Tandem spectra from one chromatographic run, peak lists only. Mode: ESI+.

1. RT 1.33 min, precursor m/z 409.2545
409.2500|100.0 / 150.0240|25.6 / 374.2319|22.1 / 267.1697|18.6 / 226.9532|17.2 / 88.1182|3.6

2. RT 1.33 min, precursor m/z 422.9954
102.1319|100.0

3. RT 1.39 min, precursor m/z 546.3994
546.3967|100.0 / 529.3740|28.1 / 184.0735|14.5 / 403.2337|5.4 / 291.2351|5.1 / 247.2067|3.8 / 529.1898|3.3 / 133.0860|3.2 / 177.1117|2.6 / 459.2426|2.5

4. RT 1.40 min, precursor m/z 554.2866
413.2693|100.0 / 554.2839|96.3 / 496.3352|28.0 / 184.0708|5.8 / 119.0883|5.4 / 455.1843|4.6 / 105.0717|3.4 / 411.9448|3.1 / 173.1277|2.8 / 480.1465|2.0

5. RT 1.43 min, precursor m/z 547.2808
530.3779|100.0 / 547.2805|85.4 / 184.0739|21.4 / 404.2366|16.2 / 133.0848|14.9 / 383.1464|13.3 / 248.2112|11.5 / 403.2367|11.2 / 59.0630|10.2 / 529.3713|8.2

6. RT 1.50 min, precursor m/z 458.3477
458.3463|100.0 / 441.3192|69.6 / 315.1804|37.2 / 400.3421|10.2 / 121.0634|5.0 / 400.3656|4.8 / 165.0866|4.7 / 247.2004|4.1 / 133.0910|3.5 / 291.2275|3.3

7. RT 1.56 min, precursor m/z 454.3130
313.2723|100.0 / 436.2821|12.7 / 282.2787|3.7 / 393.2392|2.8 / 239.2369|1.2 / 257.2451|1.2

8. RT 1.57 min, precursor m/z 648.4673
648.4684|100.0 / 631.4367|16.8 / 305.2453|3.7 / 549.2543|3.6 / 491.2825|3.4 / 133.0837|3.2 / 619.1583|2.6 / 551.4650|2.2 / 646.3947|2.2 / 349.2747|2.1

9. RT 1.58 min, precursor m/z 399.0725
296.2914|100.0 / 338.9680|69.7 / 256.9630|56.9 / 299.1539|49.1 / 299.1698|32.7 / 338.9868|17.4 / 256.1581|15.1 / 199.0701|10.0 / 101.0984|9.5

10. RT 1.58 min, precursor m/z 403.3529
403.3502|100.0 / 373.1915|29.1 / 344.2706|4.8 / 188.1039|4.6 / 345.1557|4.3 / 228.1358|3.8 / 345.1782|3.6 / 388.2209|3.4 / 86.0336|2.9 / 343.2744|2.7

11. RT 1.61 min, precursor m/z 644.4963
644.4875|100.0 / 459.2743|12.8 / 627.2719|9.1 / 584.2266|7.3 / 437.2031|5.9 / 585.3017|5.7 / 627.4889|4.7 / 133.0857|4.7 / 627.4546|4.5 / 584.3093|4.4

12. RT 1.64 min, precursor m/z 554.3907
496.3394|100.0 / 554.3909|15.2 / 184.0729|11.3 / 478.3325|5.1 / 104.1081|2.9 / 413.3060|2.1

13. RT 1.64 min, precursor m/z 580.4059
522.3535|100.0 / 184.0719|32.9 / 580.4009|14.0 / 504.3505|4.9 / 457.2000|3.6 / 518.2560|2.3 / 459.2058|1.9 / 340.2914|1.5 / 281.1692|1.3 / 520.2567|1.3

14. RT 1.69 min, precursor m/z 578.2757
457.2014|100.0 / 518.2543|91.1 / 578.2770|17.0 / 321.2106|4.4 / 475.2104|3.0 / 192.9561|2.5 / 459.2414|1.5 / 136.9299|1.5 / 161.9633|1.3 / 401.1717|1.2

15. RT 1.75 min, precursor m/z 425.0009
85.0305|100.0 / 408.3432|48.5 / 239.1447|45.5 / 408.3199|44.0 / 240.1464|42.2 / 240.1575|40.5 / 408.3722|26.4 / 407.3310|26.4 / 133.0910|22.6 / 282.1523|22.0

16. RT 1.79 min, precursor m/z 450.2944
450.2990|100.0 / 278.2865|19.3 / 296.2973|9.9 / 432.2916|7.6 / 432.2761|5.4 / 391.2738|2.9 / 376.2505|2.8 / 296.2757|2.1 / 85.0291|2.0 / 88.1172|1.8

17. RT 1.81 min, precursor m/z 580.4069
522.3552|100.0 / 580.4062|15.0 / 184.0728|11.5 / 504.3451|7.1 / 104.1083|2.4 / 520.2631|2.3 / 518.2501|2.3 / 457.2016|1.8 / 481.3086|1.3 / 459.1972|1.2

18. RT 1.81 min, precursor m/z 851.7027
426.3563|100.0 / 851.7081|80.8 / 522.3402|4.4 / 544.3204|3.8 / 544.3549|3.6 / 367.2780|2.9 / 546.2582|2.6 / 547.2599|2.2 / 545.3432|2.0 / 485.2719|1.2

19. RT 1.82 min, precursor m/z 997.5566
997.5505|100.0 / 936.4935|13.9 / 875.4470|13.7 / 518.3226|6.8 / 893.4597|4.7 / 954.5103|3.0 / 457.2018|2.2 / 518.2667|1.9 / 979.5480|1.7 / 475.2137|1.0

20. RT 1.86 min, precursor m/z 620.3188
620.3224|100.0 / 560.3026|10.7 / 504.2738|5.8 / 457.2008|4.1 / 104.1091|3.6 / 321.2150|2.0 / 560.1794|1.8 / 533.3541|1.8 / 561.3093|1.6 / 560.1990|1.4

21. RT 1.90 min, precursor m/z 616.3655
616.3651|100.0 / 557.1602|25.5 / 517.2499|11.7 / 498.1567|8.3 / 556.2123|7.3 / 100.1111|6.5 / 518.2632|6.4 / 555.1663|5.9 / 555.1392|5.5 / 475.2116|5.1

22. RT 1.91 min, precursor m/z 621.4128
621.4162|100.0 / 561.3135|10.8 / 561.2062|8.7 / 522.3488|8.1 / 472.1742|5.8 / 561.2275|5.7 / 500.1620|4.5 / 522.3748|4.3 / 341.1770|3.5 / 367.2933|3.1

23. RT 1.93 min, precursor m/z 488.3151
488.3175|100.0 / 470.3471|14.5 / 471.3395|11.6 / 334.3087|8.2 / 316.3035|7.9 / 429.2920|6.9 / 470.2893|4.3 / 359.2102|4.2 / 428.1844|3.3 / 188.0918|3.1

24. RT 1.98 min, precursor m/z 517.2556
458.2964|100.0 / 458.2747|22.2 / 104.1107|21.8 / 500.3321|15.5 / 161.0200|13.2 / 458.3246|11.1 / 443.2400|10.9 / 239.1711|10.7 / 414.2738|10.6 / 476.2594|7.5

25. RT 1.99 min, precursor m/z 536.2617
476.2457|100.0 / 415.1900|72.7 / 536.2645|33.7 / 281.0537|7.8 / 433.1905|5.5 / 161.9648|4.2 / 339.2836|4.2 / 433.2071|4.1 / 184.0721|3.7 / 357.3036|3.4

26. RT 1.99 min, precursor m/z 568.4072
510.3557|100.0 / 568.4083|13.8 / 184.0729|11.9 / 492.3447|7.1 / 104.1086|2.7

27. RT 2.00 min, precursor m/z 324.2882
324.2926|100.0 / 191.1805|72.3 / 307.2657|27.1 / 223.1084|24.6 / 279.0919|24.1 / 289.2484|21.0 / 181.0621|16.7 / 223.1457|12.3 / 289.1619|10.5 / 307.1742|7.2

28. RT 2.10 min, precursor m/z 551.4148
464.3154|100.0 / 551.4199|90.5 / 295.1949|36.3 / 493.3462|18.3 / 446.3054|16.9 / 292.2975|14.0 / 88.1145|8.5 / 534.2794|4.8 / 310.3213|3.3 / 492.2299|3.3

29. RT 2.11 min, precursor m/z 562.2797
502.2601|100.0 / 441.2079|88.2 / 562.2828|33.2 / 459.2171|3.5 / 161.9630|3.4 / 459.2320|2.0 / 88.1146|1.2 / 439.8085|1.2 / 174.9432|1.0

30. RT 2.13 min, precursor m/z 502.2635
502.2647|100.0 / 441.2060|43.8 / 443.2633|5.7 / 443.2454|5.0 / 459.2563|4.8 / 459.2227|2.9 / 442.3116|2.1 / 161.9634|1.6 / 88.1124|1.4 / 444.3598|1.1

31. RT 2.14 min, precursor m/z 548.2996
531.2705|100.0 / 119.0846|25.8 / 489.2320|17.9 / 263.1295|8.5 / 489.2794|8.4 / 133.0633|6.4 / 531.3430|6.4 / 307.1122|5.5 / 184.0714|4.8 / 104.1068|3.8

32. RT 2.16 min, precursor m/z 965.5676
965.5687|100.0 / 845.6184|47.5 / 904.5108|21.5 / 649.4026|11.3 / 905.6484|9.2 / 922.5276|5.3 / 861.4688|5.2 / 464.3140|4.9 / 459.2211|4.3 / 843.4597|4.2

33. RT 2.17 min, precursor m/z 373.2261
295.1928|100.0 / 356.2946|30.4 / 355.2168|28.9 / 338.2809|22.7 / 313.3241|15.8 / 264.2447|14.8 / 373.2303|8.8 / 356.0996|8.6 / 315.1581|8.1 / 313.1717|8.0

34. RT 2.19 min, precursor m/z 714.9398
464.3133|100.0 / 714.9306|25.8 / 459.2208|22.3 / 655.4142|18.2 / 465.3179|15.7 / 446.2957|15.2 / 502.2573|15.1 / 292.3033|15.0 / 613.2235|13.9 / 310.3075|13.2

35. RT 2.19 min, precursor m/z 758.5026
502.2581|100.0 / 758.4971|75.0 / 441.2057|69.1 / 459.2206|3.3 / 161.9636|1.6 / 332.1171|1.1

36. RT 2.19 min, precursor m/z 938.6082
464.3109|100.0 / 486.2933|68.0 / 938.6130|43.2 / 878.4522|26.1 / 927.6137|19.6 / 465.3184|14.4 / 487.2778|8.2 / 928.6146|6.3 / 443.2509|5.8 / 292.2964|5.6

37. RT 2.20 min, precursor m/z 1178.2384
1178.2327|100.0 / 464.3102|75.1 / 965.5690|29.0 / 904.5171|13.4 / 1117.8572|9.8 / 465.3300|9.5 / 446.2948|8.1 / 486.2859|6.7 / 966.5450|4.7 / 862.5944|4.4

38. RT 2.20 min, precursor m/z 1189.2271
1189.2378|100.0 / 486.2981|49.6 / 464.3101|39.9 / 443.2533|12.5 / 965.5803|11.9 / 965.5547|8.5 / 987.5572|7.7 / 487.2942|5.1 / 904.5121|4.2 / 966.6025|3.3

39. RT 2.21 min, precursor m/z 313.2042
295.1940|100.0 / 91.0561|23.7 / 149.0225|23.5 / 205.0856|8.5 / 296.1943|2.3 / 294.2763|2.0

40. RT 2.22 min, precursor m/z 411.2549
310.1692|100.0 / 351.1981|21.6 / 411.2568|9.9 / 308.1439|9.4 / 370.2289|4.4 / 112.1082|4.3 / 154.9757|3.9 / 310.2557|3.0 / 295.2008|3.0 / 370.1854|2.2

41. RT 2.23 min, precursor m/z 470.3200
470.3202|100.0 / 427.2816|75.8 / 409.2717|14.1 / 344.2408|6.6 / 161.0194|6.4 / 347.3339|4.5 / 347.3101|3.3 / 435.3904|3.0 / 100.1191|2.5 / 409.2524|2.2

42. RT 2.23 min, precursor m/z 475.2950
295.1952|100.0 / 355.2148|45.1 / 415.2702|11.0 / 313.2049|2.9 / 415.2393|1.9 / 294.2657|1.2

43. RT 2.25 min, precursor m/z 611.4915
551.4310|100.0 / 295.1949|85.9 / 524.3669|4.4 / 355.2094|3.1 / 483.2841|2.2 / 313.2086|2.0 / 569.4568|1.2 / 355.2278|1.2

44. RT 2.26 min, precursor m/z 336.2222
295.1940|100.0 / 151.0978|3.0 / 313.2068|2.7 / 319.1598|2.2 / 149.0262|1.7 / 295.2221|1.4

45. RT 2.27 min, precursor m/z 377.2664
377.2651|100.0 / 256.9641|42.6 / 295.1958|14.9 / 317.0242|3.0 / 336.1852|2.7 / 98.9782|2.3 / 214.9538|1.6 / 294.2225|1.3 / 317.1819|1.2 / 196.9261|0.8

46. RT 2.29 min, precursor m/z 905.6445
845.6160|100.0 / 649.3995|19.2 / 649.2972|6.7 / 905.6407|6.7 / 845.5297|3.5 / 844.3167|2.8 / 547.3464|2.3 / 842.9044|2.1

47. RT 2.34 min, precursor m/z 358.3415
341.0923|100.0 / 256.9632|25.7 / 59.0624|15.1 / 358.3410|12.3 / 229.0447|5.9 / 88.1142|4.4 / 196.9229|3.7 / 152.0622|3.6 / 341.2183|2.6 / 165.0697|2.5

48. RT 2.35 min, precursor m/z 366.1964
279.0923|100.0 / 88.1132|39.7 / 366.1976|28.9 / 306.2957|20.7 / 306.2254|12.9 / 181.0631|12.4 / 201.0374|12.2 / 223.1134|11.0 / 306.3127|9.7 / 331.2365|7.4

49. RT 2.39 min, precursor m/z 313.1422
149.0236|100.0 / 91.0554|77.8 / 205.0847|26.1 / 59.0629|7.4 / 65.0393|4.5 / 123.0439|3.4 / 296.2004|3.2 / 165.1300|3.2 / 204.1105|2.6 / 88.1154|2.1

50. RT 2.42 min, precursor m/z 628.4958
544.3383|100.0 / 592.3612|20.5 / 628.4937|16.3 / 610.3692|15.2 / 546.3503|14.7 / 574.3488|13.5 / 487.2766|6.2 / 276.0641|5.4 / 188.0916|5.0 / 220.0362|4.5

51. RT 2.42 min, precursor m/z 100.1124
55.0576|100.0 / 100.1139|68.7 / 83.0877|62.9 / 53.0430|5.6 / 54.8922|1.8

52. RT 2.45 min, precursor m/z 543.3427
543.3411|100.0 / 506.3535|18.3 / 395.1744|15.0 / 513.8090|8.2 / 341.3010|7.8 / 483.2180|6.6 / 483.1913|5.3 / 104.1077|4.3 / 483.1814|4.0 / 222.0213|3.6

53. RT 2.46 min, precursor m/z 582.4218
524.3688|100.0 / 184.0725|11.9 / 582.4224|10.5 / 506.3642|6.7 / 104.1083|2.2

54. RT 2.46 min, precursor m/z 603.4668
321.2094|100.0 / 603.4585|60.7 / 473.3842|5.5 / 543.2216|2.6

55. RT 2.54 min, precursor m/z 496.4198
496.4193|100.0 / 479.3925|42.1 / 184.0735|19.6 / 283.1753|12.8 / 452.3617|9.1 / 478.3310|7.4 / 133.0846|5.6 / 177.1123|5.5 / 104.1080|4.2 / 461.3575|3.5

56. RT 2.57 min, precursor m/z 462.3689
184.0736|100.0 / 445.1139|55.5 / 341.0142|48.8 / 429.0901|26.9 / 429.1060|26.0 / 325.0355|12.8 / 125.0063|7.9 / 147.0692|6.8 / 341.0457|6.5 / 100.1162|6.2

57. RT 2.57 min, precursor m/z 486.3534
486.3546|100.0 / 88.1121|18.1 / 304.0023|9.1 / 443.2414|7.4 / 443.2607|6.9 / 399.2450|6.5 / 443.2815|4.1 / 433.2326|4.1 / 363.2873|2.5 / 176.9886|1.7

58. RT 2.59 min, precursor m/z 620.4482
620.4495|100.0 / 409.3893|17.7 / 525.2142|14.0 / 603.4081|6.7 / 191.1761|4.7 / 133.0978|3.7 / 135.1153|3.2 / 109.1133|3.2 / 618.4843|3.0 / 555.2553|2.8

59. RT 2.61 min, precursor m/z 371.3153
59.0630|100.0 / 354.3501|85.8 / 88.1132|37.2 / 129.0499|32.7 / 326.3055|32.5 / 335.2564|26.4 / 241.1806|22.4 / 355.0664|20.3 / 311.1238|19.0 / 266.9929|17.6

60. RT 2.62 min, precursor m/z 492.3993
475.2952|100.0 / 363.1729|77.8 / 419.2329|58.1 / 102.1271|50.0 / 307.1110|35.5 / 251.0455|25.5 / 432.2274|18.9 / 432.2037|11.6 / 383.0739|10.9 / 295.1897|10.0

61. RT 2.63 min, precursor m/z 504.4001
504.4027|100.0 / 461.2681|14.0 / 443.2159|7.6 / 502.8076|4.3 / 443.2480|3.9 / 88.1140|3.9 / 469.3424|3.3 / 341.2880|2.8 / 443.2296|2.7 / 445.2686|1.8

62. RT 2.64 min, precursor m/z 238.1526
88.1133|100.0 / 196.1449|75.5 / 154.0986|26.1 / 196.9171|23.7 / 221.1484|18.8 / 84.0839|17.4 / 137.0357|14.8 / 112.0531|13.4 / 196.1118|11.8 / 220.1316|6.2

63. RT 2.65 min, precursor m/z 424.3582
407.3352|100.0 / 239.1486|88.6 / 133.0889|33.6 / 364.3536|30.1 / 239.1629|22.9 / 337.2363|10.7 / 407.3574|9.8 / 259.9433|9.4 / 245.2292|9.1 / 89.0619|8.3

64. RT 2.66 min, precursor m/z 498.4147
498.4151|100.0 / 466.3232|41.1 / 294.3130|12.9 / 372.9713|11.9 / 454.3581|5.9 / 216.0641|5.0 / 344.9343|4.5 / 399.2480|4.2 / 312.3301|3.9 / 448.3195|2.4

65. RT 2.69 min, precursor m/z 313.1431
149.0226|100.0 / 91.0553|66.0 / 313.1466|44.1 / 205.0846|23.5 / 205.0986|5.8 / 98.9773|4.1 / 205.0708|3.9 / 57.0755|3.1 / 65.0435|2.2 / 102.1289|2.1

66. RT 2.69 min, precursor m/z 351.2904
351.2900|100.0 / 333.2715|10.7 / 333.9688|6.4 / 88.1163|5.5 / 84.0858|4.8 / 316.3031|2.1

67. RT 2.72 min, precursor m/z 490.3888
490.3929|100.0 / 100.1115|37.3 / 310.2224|22.1 / 447.2663|21.1 / 430.2558|13.2 / 432.2766|7.5 / 88.1107|6.0 / 391.2966|5.4 / 324.3257|4.9 / 309.2193|4.8

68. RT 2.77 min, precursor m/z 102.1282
102.1297|100.0 / 60.0475|37.7 / 60.0843|26.9 / 57.0750|1.1 / 58.0671|1.0 / 53.0062|0.8

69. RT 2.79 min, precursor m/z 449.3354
449.3382|100.0 / 59.0632|24.4 / 123.1142|2.6 / 405.0841|2.4 / 88.1162|2.2 / 345.0041|2.2 / 297.2980|2.1 / 218.1563|1.5 / 84.0944|1.1

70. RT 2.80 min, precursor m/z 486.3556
88.1136|100.0 / 443.2591|38.2 / 428.3841|22.5 / 443.2234|15.3 / 59.0608|8.4 / 136.9317|4.3

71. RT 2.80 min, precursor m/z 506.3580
506.3641|100.0 / 88.1140|73.2 / 184.0744|42.8 / 445.2373|26.3 / 488.3149|15.5 / 445.2150|14.8 / 102.1270|11.8 / 444.2358|4.9 / 419.2460|4.8 / 100.1208|2.3

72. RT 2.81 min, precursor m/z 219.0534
98.9770|100.0 / 159.0343|25.7 / 158.9977|23.3 / 71.9535|4.2 / 54.9904|3.4 / 107.0460|1.7

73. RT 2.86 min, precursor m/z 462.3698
462.3750|100.0 / 445.1137|20.0 / 341.0180|11.4 / 184.0710|10.7 / 125.0002|4.7 / 429.0959|3.8 / 379.2292|3.1 / 86.0980|2.4 / 100.1120|2.1 / 341.0403|1.9

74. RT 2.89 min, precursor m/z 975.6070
975.6135|100.0 / 510.2913|59.6 / 449.2378|7.8 / 510.3827|7.1 / 572.2244|3.1 / 914.5378|3.1 / 915.5234|3.0 / 488.2979|2.4 / 853.4979|1.7 / 914.5967|1.7

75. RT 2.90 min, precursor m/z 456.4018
456.4055|100.0 / 421.2711|10.1 / 344.9370|9.1 / 186.0739|8.9 / 295.1929|8.4 / 88.1144|7.7 / 336.2230|6.0 / 322.2113|4.4 / 100.1079|2.5 / 155.0089|2.0

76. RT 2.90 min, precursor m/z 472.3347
472.3400|100.0 / 429.2910|64.2 / 411.2854|24.6 / 161.0141|7.7 / 315.1695|5.1 / 437.2382|4.0 / 411.3260|3.8 / 161.0198|3.6 / 349.3167|3.5 / 85.0303|3.5

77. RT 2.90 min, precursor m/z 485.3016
485.3006|100.0 / 100.1148|21.4 / 312.3270|12.7 / 461.2431|9.3 / 294.3072|8.0 / 466.3289|7.0 / 83.0906|4.9 / 304.9441|3.8 / 384.2536|2.1 / 383.0594|2.1

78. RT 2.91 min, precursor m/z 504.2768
504.2822|100.0 / 443.2263|47.3 / 444.2444|4.0 / 161.9613|2.9 / 118.9218|2.8 / 461.2372|1.9 / 307.2282|1.7 / 297.9553|1.6 / 445.2564|1.5 / 443.1921|1.0

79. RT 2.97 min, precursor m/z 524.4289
524.4246|100.0 / 184.0729|66.8 / 506.3600|25.5 / 198.0881|22.8 / 339.2916|18.5 / 104.1078|14.9 / 341.3056|5.6 / 86.0975|4.3 / 507.4232|4.0 / 522.6939|4.0

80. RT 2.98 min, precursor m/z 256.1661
239.1418|100.0 / 163.0752|56.1 / 256.1674|42.7 / 154.9765|24.9 / 127.0866|21.7 / 214.1544|20.2 / 105.0349|18.1 / 113.9522|13.0 / 155.0453|10.7 / 197.1319|10.5

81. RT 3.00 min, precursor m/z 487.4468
307.2478|100.0 / 102.1288|66.1 / 427.2846|41.4 / 367.2704|37.9 / 329.2450|23.0 / 427.3383|22.5 / 445.3233|21.4 / 367.3094|19.4 / 88.1142|18.6 / 323.2271|18.2

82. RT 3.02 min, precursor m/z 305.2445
305.2473|100.0 / 139.0081|4.7

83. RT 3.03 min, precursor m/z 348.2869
348.2849|100.0 / 330.9937|42.4 / 98.9846|19.2 / 176.9875|11.9 / 113.0614|5.2 / 276.8910|4.1 / 254.9882|3.9 / 86.0982|3.8 / 119.0892|2.7 / 265.1287|2.6

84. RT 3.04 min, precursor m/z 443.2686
323.2249|100.0 / 443.2639|38.6 / 383.2512|29.1 / 309.2112|23.1 / 383.2793|6.2 / 425.3779|2.5 / 322.1825|2.4 / 88.1157|2.0 / 341.2416|1.5 / 339.0069|1.1

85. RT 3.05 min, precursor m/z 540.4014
540.4059|100.0 / 88.1135|26.1 / 480.1260|5.7 / 481.2029|4.6 / 480.2157|4.6 / 443.2022|4.4 / 443.2337|4.4 / 523.3995|3.6 / 327.2009|2.8 / 323.2208|2.8

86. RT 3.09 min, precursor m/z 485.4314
324.2281|100.0 / 323.2275|59.9 / 384.2466|33.3 / 485.4258|30.5 / 100.1130|17.7 / 384.2857|17.1 / 425.2242|15.1 / 485.4368|14.6 / 425.2624|12.7 / 365.2914|12.5

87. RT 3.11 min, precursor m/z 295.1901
295.1875|100.0 / 221.1199|49.5 / 222.1209|20.5 / 166.0613|13.3 / 277.1681|11.5 / 260.1640|11.1 / 161.1001|8.7 / 212.1499|6.7 / 85.0286|6.3 / 121.1069|5.1

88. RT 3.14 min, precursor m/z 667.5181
667.5168|100.0 / 323.2246|28.2 / 309.2089|23.6 / 607.4939|22.4 / 383.2481|3.7 / 649.5037|0.8 / 341.2365|0.7 / 365.2368|0.6 / 327.2232|0.6

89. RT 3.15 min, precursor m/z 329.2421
329.2434|100.0 / 98.9851|20.8 / 252.9938|10.4 / 174.9905|7.9 / 176.9891|4.8 / 250.9961|4.5 / 312.3027|3.8 / 80.9729|2.6 / 311.3069|2.5 / 62.0626|1.9

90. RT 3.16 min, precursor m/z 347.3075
329.2937|100.0 / 182.9231|55.2 / 286.9913|41.0 / 269.9589|37.3 / 255.2566|26.6 / 329.9970|22.0 / 330.0171|22.0 / 287.1480|20.5 / 98.9864|19.6 / 253.2536|14.4

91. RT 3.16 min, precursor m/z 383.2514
323.2248|100.0 / 383.2538|32.1 / 341.2388|2.0 / 309.2202|1.3 / 324.2314|1.1 / 322.1955|1.1

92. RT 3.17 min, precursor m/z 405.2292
405.2263|100.0 / 323.2229|27.0 / 341.2327|1.3

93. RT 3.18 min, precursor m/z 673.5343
329.2416|100.0 / 673.5353|60.5 / 613.5016|24.5 / 367.2799|12.4 / 389.2616|7.3 / 656.4438|3.2 / 315.2302|1.5 / 631.5131|1.5 / 328.2118|1.4 / 613.2665|1.2

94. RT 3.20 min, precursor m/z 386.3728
386.3773|100.0 / 59.0638|59.0 / 325.3282|34.9 / 369.2872|19.7 / 326.2283|19.4 / 228.1982|16.2 / 369.3686|13.8 / 121.1012|12.4 / 173.1297|12.1 / 369.3550|11.8

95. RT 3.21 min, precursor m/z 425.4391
425.4378|100.0 / 324.2307|56.0 / 367.2827|8.3 / 323.2289|8.1 / 365.2603|6.0 / 384.2586|5.9 / 343.1889|5.8 / 408.4175|5.2 / 384.2209|5.0 / 240.1530|4.6

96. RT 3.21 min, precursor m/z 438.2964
421.2707|100.0 / 169.0253|78.9 / 438.2970|27.9 / 113.0011|14.7 / 421.3566|2.0 / 419.9332|1.9 / 253.2531|1.8 / 239.1538|1.4

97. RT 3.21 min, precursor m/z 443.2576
443.2536|100.0 / 323.2265|88.2 / 383.2509|22.4 / 309.2102|16.0 / 425.3707|5.9 / 383.2905|2.9 / 256.2574|1.9 / 341.2411|1.3 / 123.1174|0.9

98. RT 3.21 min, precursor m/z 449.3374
449.3394|100.0 / 59.0643|36.5 / 367.2822|29.4 / 407.2707|8.7 / 367.3152|8.3 / 389.2444|7.6 / 307.2536|6.1 / 407.2792|5.2 / 389.2765|5.1 / 389.2574|4.2

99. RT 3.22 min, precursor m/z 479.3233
479.3253|100.0 / 88.1129|44.2 / 59.0630|20.2 / 89.1173|15.5 / 309.1938|5.9 / 323.2127|4.8 / 309.2261|4.7 / 59.0732|4.0

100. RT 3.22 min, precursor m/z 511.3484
511.3526|100.0 / 59.0645|12.9 / 370.3349|5.1 / 184.0832|2.4 / 493.3578|2.0 / 104.1095|1.8 / 59.0773|1.7

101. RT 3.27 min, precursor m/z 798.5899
391.2842|100.0 / 408.3078|20.8 / 149.0227|20.1 / 413.2650|14.5 / 279.1603|12.2 / 250.1761|9.5 / 167.0325|8.4 / 266.1782|5.9 / 221.1729|5.8 / 261.1479|5.0

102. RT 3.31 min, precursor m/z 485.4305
485.4291|100.0 / 100.1127|35.6 / 444.2570|14.9 / 324.2277|8.6 / 425.2604|3.8 / 384.2553|3.8 / 323.2197|3.3 / 83.0872|3.1 / 425.3236|2.9 / 443.2552|2.3

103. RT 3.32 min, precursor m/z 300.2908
283.2594|100.0 / 300.2926|68.0 / 265.2516|64.0 / 247.2397|49.3 / 283.1889|48.7 / 283.1700|33.4 / 133.0850|21.7 / 214.9553|15.3 / 57.0782|14.2 / 282.2710|14.1

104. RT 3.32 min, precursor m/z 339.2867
339.2846|100.0 / 256.9675|20.1 / 219.0314|9.0 / 279.0671|8.8 / 98.9747|5.8 / 158.9941|5.3 / 278.9444|5.1 / 102.1290|4.2 / 237.1400|3.5 / 100.1135|2.3

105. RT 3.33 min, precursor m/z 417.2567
417.2544|100.0 / 273.2133|14.1 / 387.2170|12.2 / 312.9239|4.1 / 251.0038|3.7 / 202.1192|3.3 / 255.2106|2.5 / 388.2154|1.5 / 88.1137|1.5 / 334.1835|1.4

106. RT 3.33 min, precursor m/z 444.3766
427.3120|100.0 / 315.1756|75.2 / 133.0835|43.4 / 217.9625|41.6 / 427.3409|38.9 / 59.0613|38.7 / 324.2261|38.1 / 324.2398|25.4 / 323.9527|25.4 / 279.9649|23.6

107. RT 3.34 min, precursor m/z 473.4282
413.2670|100.0 / 88.1124|23.2 / 301.1510|5.5

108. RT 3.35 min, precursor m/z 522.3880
102.1278|100.0 / 132.1393|95.2 / 435.2932|76.5 / 184.0730|55.2 / 372.9850|15.6 / 325.1185|14.6 / 311.2944|14.3 / 434.2676|14.0 / 232.1522|9.2 / 504.3437|9.1

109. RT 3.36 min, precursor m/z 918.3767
901.3636|100.0 / 807.3170|26.9 / 767.2818|10.0 / 783.2902|3.6 / 689.2273|1.8 / 823.3137|1.6 / 649.2036|1.5 / 915.4443|1.5 / 571.1702|1.3 / 689.2548|1.2

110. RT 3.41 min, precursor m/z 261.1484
98.9764|100.0 / 99.9766|28.0 / 159.0287|22.9 / 140.0057|22.0 / 160.0387|18.8 / 201.0580|15.8 / 158.9957|14.5 / 141.0413|13.2 / 159.9973|11.7 / 201.0231|8.8

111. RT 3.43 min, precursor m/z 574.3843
574.3810|100.0 / 515.3065|34.9 / 513.2596|11.8 / 413.2582|4.5 / 369.3185|4.2 / 104.1091|3.6 / 146.9892|3.2 / 378.8194|2.6 / 539.4471|1.9 / 556.1920|1.0

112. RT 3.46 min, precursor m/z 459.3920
459.3965|100.0 / 399.3221|11.4 / 59.0609|6.5

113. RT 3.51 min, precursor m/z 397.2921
397.2901|100.0 / 285.1678|21.3 / 173.0456|19.8 / 155.0350|14.3 / 88.1181|11.4 / 216.9449|10.9 / 276.9316|10.2 / 338.9791|9.4 / 285.1542|5.2 / 285.1832|5.2

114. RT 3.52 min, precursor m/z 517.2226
417.2509|100.0 / 517.2296|36.1 / 432.2794|17.3 / 419.2646|10.7 / 457.2661|4.4 / 323.2279|2.2 / 394.8845|1.6

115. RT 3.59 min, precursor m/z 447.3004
447.2982|100.0 / 389.2264|7.8 / 430.2688|6.6 / 391.2416|6.3 / 348.3407|6.2 / 415.2545|5.7 / 432.2763|5.5 / 324.9884|5.0 / 230.1431|4.8 / 202.1200|4.5

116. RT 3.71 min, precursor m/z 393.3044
149.0228|100.0 / 150.0263|97.0 / 151.0280|57.6 / 168.0373|12.9 / 167.0343|11.5 / 281.1649|11.1 / 169.0371|9.4 / 376.2578|6.5 / 71.0878|5.9 / 280.1618|5.7

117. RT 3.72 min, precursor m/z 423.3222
423.3198|100.0 / 340.1811|6.0 / 214.9961|3.4 / 363.0826|2.5 / 323.1969|2.4 / 406.1954|2.1 / 363.0162|2.0 / 59.0658|1.8 / 240.9421|1.6 / 363.1862|1.5

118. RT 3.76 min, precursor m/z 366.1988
279.0943|100.0 / 88.1135|34.6 / 366.1948|33.7 / 223.1068|10.4 / 201.0505|9.9 / 349.2892|4.8 / 349.3062|4.8 / 181.0710|4.2 / 348.9855|4.0 / 283.2032|3.6

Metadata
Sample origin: Mus musculus
Study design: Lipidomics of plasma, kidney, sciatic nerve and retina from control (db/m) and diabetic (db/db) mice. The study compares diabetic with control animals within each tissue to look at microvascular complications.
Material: sciatic nerve
Genotype: db/db
Enos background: +/+
Health: diabetic
Project: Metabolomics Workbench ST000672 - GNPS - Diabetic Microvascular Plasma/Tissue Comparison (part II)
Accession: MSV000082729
